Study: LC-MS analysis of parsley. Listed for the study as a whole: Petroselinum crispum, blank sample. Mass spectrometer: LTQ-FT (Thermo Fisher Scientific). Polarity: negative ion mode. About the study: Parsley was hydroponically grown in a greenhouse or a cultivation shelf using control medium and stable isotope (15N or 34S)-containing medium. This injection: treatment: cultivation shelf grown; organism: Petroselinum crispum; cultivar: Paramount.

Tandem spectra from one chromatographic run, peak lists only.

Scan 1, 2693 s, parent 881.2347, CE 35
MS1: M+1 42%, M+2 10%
313.3089 19
348.9350 39
399.3157 56
416.9606 51
481.2822 89
497.4887 39
523.4337 28
563.5841 11
564.3303 20
705.5680 30
719.7368 44
749.4121 53
750.9776 8
759.8041 54
793.3566 41
795.1570 100
820.4029 62
831.5917 7
837.3106 18
838.6270 41
861.8469 36
862.7378 75
863.3671 77
865.2999 26

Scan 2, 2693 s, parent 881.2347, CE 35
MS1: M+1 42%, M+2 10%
311.0456 6
399.1845 48
400.2508 6
469.2939 10
481.3154 38
510.0850 16
518.2634 10
525.7944 14
555.9202 35
569.3550 100
588.4619 15
598.4080 15
631.5239 9
691.2979 28
692.4719 44
700.9946 10
702.6942 11
703.3548 6
720.2997 14
737.4558 12
749.6003 13
752.2119 84
760.1011 6
778.1049 58
794.1121 51
795.9512 82
796.6237 23
803.3741 24
821.2184 66
822.5963 24
837.9503 90
838.7187 13
845.8304 19
849.5128 10
863.5633 49
864.5341 17

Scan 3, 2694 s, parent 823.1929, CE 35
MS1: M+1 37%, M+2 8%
269.1315 36
545.1795 29
547.5256 5
554.3936 18
563.3508 100
571.7182 5
605.3066 52
616.4435 7
636.5878 5
648.5737 1
661.5544 4
683.3377 13
695.2877 5
733.0873 13
738.3874 2
752.7452 5
779.4332 7
780.5569 3
788.4473 8
803.7128 4
805.6910 17
806.8343 10

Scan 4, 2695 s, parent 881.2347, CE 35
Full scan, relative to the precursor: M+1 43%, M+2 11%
349.1385 5
381.2551 12
399.2587 12
400.3143 17
417.1884 10
432.4003 19
459.0988 18
481.3684 35
482.3738 46
497.3086 6
499.5345 32
525.6085 7
705.7250 5
717.5038 21
731.5676 10
749.4423 26
777.7828 18
820.7067 4
837.1131 7
839.7057 32
845.2509 39
852.6412 15
863.4006 100
864.4492 38

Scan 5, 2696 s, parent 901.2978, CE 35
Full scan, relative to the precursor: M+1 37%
469.3046 20
488.1041 13
519.3254 15
665.5085 78
670.1566 14
671.9674 62
678.6687 46
682.7249 84
683.5316 14
719.3652 14
737.3226 17
775.2266 7
798.3254 32
841.5358 16
856.5350 26
870.7601 18
871.4146 8
882.5868 32
883.7999 100

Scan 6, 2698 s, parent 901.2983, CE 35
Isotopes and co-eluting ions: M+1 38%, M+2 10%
485.8603 14
520.7441 14
653.3790 20
664.5052 41
683.2935 9
719.7263 21
729.2933 11
780.4514 14
795.4473 7
820.4892 35
841.2070 93
841.9118 9
864.4128 44
871.5947 28
883.6409 100

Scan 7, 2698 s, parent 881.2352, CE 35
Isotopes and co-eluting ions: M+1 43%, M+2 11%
257.2790 23
292.2603 62
400.2159 35
411.4514 17
418.2083 20
465.3265 22
469.2948 20
482.4785 9
491.3104 21
547.2762 25
556.4551 34
675.2983 23
691.1880 27
706.8386 100
711.2382 28
714.4998 6
721.4092 57
750.4612 24
751.6461 10
752.3526 18
753.2419 9
758.6497 19
775.4190 12
794.1540 55
824.2390 52
829.3903 24
838.3110 20
852.1276 24
865.5849 81

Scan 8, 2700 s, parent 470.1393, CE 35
161.0327 2
163.0267 7
164.0559 1
305.2481 5
325.1638 100
326.2100 17
367.1265 23
368.1413 5
407.1725 4
408.2108 1

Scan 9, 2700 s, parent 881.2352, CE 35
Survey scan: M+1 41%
315.1185 10
319.3968 7
399.0042 18
417.2814 19
421.3383 21
447.3032 11
464.4052 20
469.2303 14
483.2811 19
520.2943 16
544.1746 5
689.5096 19
691.2320 36
703.1043 23
721.2965 42
749.5731 32
750.4948 28
752.9534 48
760.5741 15
795.8266 9
797.1248 18
839.0645 100
851.6093 14
853.5246 72
864.8582 18
865.6043 36
866.8405 9

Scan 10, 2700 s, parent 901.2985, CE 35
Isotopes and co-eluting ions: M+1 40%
493.5133 10
503.3633 53
647.4478 21
707.2700 100
725.1758 24
738.1110 26
815.3334 59
865.3679 32
871.8051 21
883.4710 15

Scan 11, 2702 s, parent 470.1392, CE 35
161.0049 2
163.0497 7
164.0613 1
305.1734 5
325.1567 100
326.1294 25
367.1640 21
368.2504 6
407.2016 4
408.2574 1

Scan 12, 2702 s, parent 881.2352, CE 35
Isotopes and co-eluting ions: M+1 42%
289.1628 14
355.4158 11
390.0938 7
435.5350 8
465.0806 7
470.1610 11
471.0536 6
482.3408 45
520.2043 20
635.1943 18
664.4381 20
697.7214 31
703.3997 8
705.1302 18
710.3658 6
725.1570 11
747.2614 18
751.9227 15
779.4851 34
791.4433 9
797.2630 68
819.6422 9
829.4853 15
834.4883 10
836.8638 19
838.4638 54
839.4967 100
864.5626 52
865.1995 25

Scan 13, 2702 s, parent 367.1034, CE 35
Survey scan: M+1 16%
116.9083 2
118.9558 100
163.0342 78
203.0344 2

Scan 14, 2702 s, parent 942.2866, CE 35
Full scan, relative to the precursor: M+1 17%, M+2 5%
387.2006 99
523.2017 65
526.0370 13
556.6044 26
635.4378 36
664.1752 19
709.3500 67
888.2772 43
898.3378 100
906.4653 32
924.0105 71

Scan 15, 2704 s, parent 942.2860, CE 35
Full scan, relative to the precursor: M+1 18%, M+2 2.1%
473.6555 25
481.1774 9
547.1179 20
604.6569 85
674.3287 81
710.3383 21
780.3215 100
816.9538 77
856.1023 16
864.3461 37
898.4544 26
924.2766 21

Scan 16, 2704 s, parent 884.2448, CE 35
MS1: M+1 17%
399.2569 7
400.3386 11
489.3156 29
588.2764 49
589.1329 18
683.5591 11
707.6537 17
721.5370 100
722.1762 48
763.2963 17
784.3069 21
797.1868 20
797.9473 53
805.5190 15
806.7087 28
809.2741 11
811.5878 28
839.1805 33
845.6915 26
855.6639 18
865.6446 59
866.3814 30

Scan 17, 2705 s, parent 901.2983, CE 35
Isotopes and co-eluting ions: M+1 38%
883.0430 50
883.8964 90
884.6013 100

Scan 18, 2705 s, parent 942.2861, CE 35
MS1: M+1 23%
306.0612 41
330.1109 24
522.2210 36
599.9904 18
668.3468 23
766.2127 16
855.7690 57
898.3876 100

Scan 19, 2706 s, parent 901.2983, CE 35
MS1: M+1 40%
358.3003 45
503.7493 50
612.6193 39
683.6823 39
823.5914 7
859.7458 28
883.3782 100

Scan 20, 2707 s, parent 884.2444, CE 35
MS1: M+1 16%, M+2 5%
270.1738 10
364.0857 37
379.0331 9
413.1260 46
480.5264 32
481.2010 72
502.3062 60
547.1869 72
549.2943 27
615.6287 7
643.3455 13
663.3417 13
721.6014 19
722.3884 48
738.2061 12
750.6649 23
753.3295 10
754.1024 31
762.3666 6
778.5247 18
804.4318 41
822.2515 30
834.3545 19
839.5764 100
840.5807 75
848.2631 15
852.3884 16
865.5885 83
866.3681 10
874.8873 58

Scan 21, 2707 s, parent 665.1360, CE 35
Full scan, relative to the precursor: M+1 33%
467.7059 2
471.5563 1
489.4261 23
563.1194 3
603.2018 3
607.4847 3
621.2283 100
647.1360 13

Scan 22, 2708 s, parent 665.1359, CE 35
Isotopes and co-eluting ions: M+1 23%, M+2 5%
317.0361 2
359.2051 1
429.4500 3
488.8434 4
489.4606 14
503.3328 2
605.4603 2
621.3095 100
646.5079 3
647.4162 4

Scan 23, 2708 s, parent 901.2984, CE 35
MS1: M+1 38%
257.2975 12
359.3174 38
361.3640 59
521.8254 25
522.4621 27
641.7169 27
665.4308 22
666.8676 46
680.5980 42
683.2913 58
743.8552 21
755.4025 47
773.2932 18
796.4538 14
817.5518 15
866.6384 17
884.4001 100

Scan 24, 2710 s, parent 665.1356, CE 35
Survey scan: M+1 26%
489.4699 2
621.1939 100

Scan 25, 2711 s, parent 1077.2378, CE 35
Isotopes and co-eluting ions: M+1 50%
531.4003 25
654.9524 10
770.6596 7
807.3479 29
911.5615 19
915.2859 30
1025.6287 5
1035.4390 9
1059.1704 100

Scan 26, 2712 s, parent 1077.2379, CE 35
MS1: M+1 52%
493.4162 58
550.5033 36
853.2972 55
897.3596 18
901.2133 100
921.2643 32
933.2079 65
964.4452 23
1033.9092 58

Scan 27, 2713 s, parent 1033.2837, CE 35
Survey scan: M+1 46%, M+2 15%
533.4131 30
563.6464 31
585.7374 21
593.4768 22
626.7655 57
706.6743 57
865.4908 33
989.1989 100
1012.9545 16

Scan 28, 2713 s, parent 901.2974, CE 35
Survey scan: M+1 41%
378.9555 24
414.4224 44
417.4839 12
447.3381 5
491.1816 24
594.4042 10
595.5408 68
617.6402 30
627.3841 29
727.4728 41
741.6168 21
757.0562 11
759.3091 11
815.9673 21
859.3947 55
866.6185 18
872.7962 26
884.6240 100
885.5696 79

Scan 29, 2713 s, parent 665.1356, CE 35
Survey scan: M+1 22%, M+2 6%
489.4160 8
490.4446 5
603.4879 2
604.4176 2
606.5560 4
621.3177 18
622.3075 100
630.7678 1
647.2772 6
648.5355 7

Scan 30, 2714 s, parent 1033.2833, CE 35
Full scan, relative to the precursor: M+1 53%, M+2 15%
307.3204 12
447.7953 26
517.2358 8
563.1974 19
649.3496 8
673.4812 22
774.3173 13
889.2844 9
989.4141 100
1015.0883 54

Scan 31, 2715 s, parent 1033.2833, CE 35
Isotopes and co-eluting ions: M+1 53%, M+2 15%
326.4015 9
410.8759 30
416.3086 9
470.4660 11
478.7297 14
534.6920 81
550.5070 29
584.2338 21
667.7498 100
687.5658 16
695.5414 8
709.1141 21
711.6795 12
787.9972 13
798.3561 22
843.8597 39
844.5413 8
857.6584 94
865.5814 20
892.4042 9
929.6782 34
948.3102 62
971.4791 12
989.3225 13
990.2410 49
1000.8199 44
1002.0341 27
1016.3940 28

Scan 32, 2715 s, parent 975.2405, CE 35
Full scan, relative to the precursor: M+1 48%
332.3581 8
367.2025 100
378.3193 5
400.2402 6
410.9788 61
505.1645 5
563.2781 11
564.2975 5
588.4822 8
619.5505 14
624.5738 4
637.5209 7
641.0695 6
651.2582 5
679.2888 9
743.5252 5
759.2206 6
798.3414 14
799.3428 51
799.9842 14
812.0952 8
813.5390 5
825.3672 13
828.9428 4
859.5898 5
877.8311 12
887.1743 5
888.4102 8
889.6674 4
895.8373 7
913.5258 9
930.9465 13
937.1476 10
939.5534 9
956.3731 46
957.5068 66

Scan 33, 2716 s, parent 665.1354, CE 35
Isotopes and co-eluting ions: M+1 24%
307.3574 3
351.1121 2
355.2612 2
372.2319 3
393.2542 2
411.5053 5
456.5553 4
459.5444 5
471.8917 4
477.4075 4
485.3605 2
488.4696 8
489.4280 57
490.5212 27
503.4078 4
504.4906 7
521.6112 7
541.4903 2
591.6194 2
603.3012 2
605.2831 6
606.5327 8
622.3234 100
623.2674 1
629.2533 5
638.3478 3
647.3431 12
648.6293 7

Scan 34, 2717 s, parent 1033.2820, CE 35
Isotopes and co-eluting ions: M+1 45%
417.2925 33
519.4879 26
563.2391 39
564.5659 18
857.4666 77
904.6056 28
911.4589 16
944.4036 16
947.1498 15
988.9028 97
1013.2968 100

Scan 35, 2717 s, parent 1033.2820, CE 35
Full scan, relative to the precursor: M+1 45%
378.0770 38
383.4290 13
402.2260 11
418.2863 10
469.2039 75
624.9055 72
703.3782 47
708.4677 45
714.0747 48
742.6528 19
767.5048 55
796.3494 16
828.7089 58
840.7930 25
852.5121 21
857.2914 100
889.8955 40
914.5186 14
948.1694 75
950.7213 96
961.4794 12
962.4946 46
966.6722 23
990.3313 76
991.2578 26
998.2861 61
1001.8486 17
1002.4718 25

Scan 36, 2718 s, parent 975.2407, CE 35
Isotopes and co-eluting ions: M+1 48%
364.2883 3
367.1453 100
406.1867 4
411.0084 91
416.0816 4
543.2725 5
563.3120 17
593.3438 5
637.5757 7
665.4582 9
667.4246 12
692.3712 15
705.5554 4
767.0801 4
772.9957 4
781.4833 13
797.6171 12
799.4134 50
805.4639 5
815.4360 6
825.7525 9
837.6002 3
841.4434 3
854.2830 8
855.2559 3
894.6127 3
895.7327 11
913.5546 13
915.0853 12
930.3833 14
931.1448 14
937.6303 4
939.5181 11
952.5142 7
956.5313 23
957.4634 95

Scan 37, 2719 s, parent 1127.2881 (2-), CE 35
457.3116 3
507.3336 2
563.3056 100
741.1036 3
1109.6901 2

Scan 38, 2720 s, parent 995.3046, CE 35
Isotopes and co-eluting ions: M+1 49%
387.0615 11
436.7141 3
489.4892 3
563.2087 100
663.3580 3
818.4503 15
819.2944 3
946.7424 4
949.5438 2
951.2482 5
976.3917 3

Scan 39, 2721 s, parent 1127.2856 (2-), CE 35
430.8884 3
563.2424 100
605.0662 7
874.6398 6
951.6445 2

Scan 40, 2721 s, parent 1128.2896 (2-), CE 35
431.2729 1
563.2305 100
564.2179 1
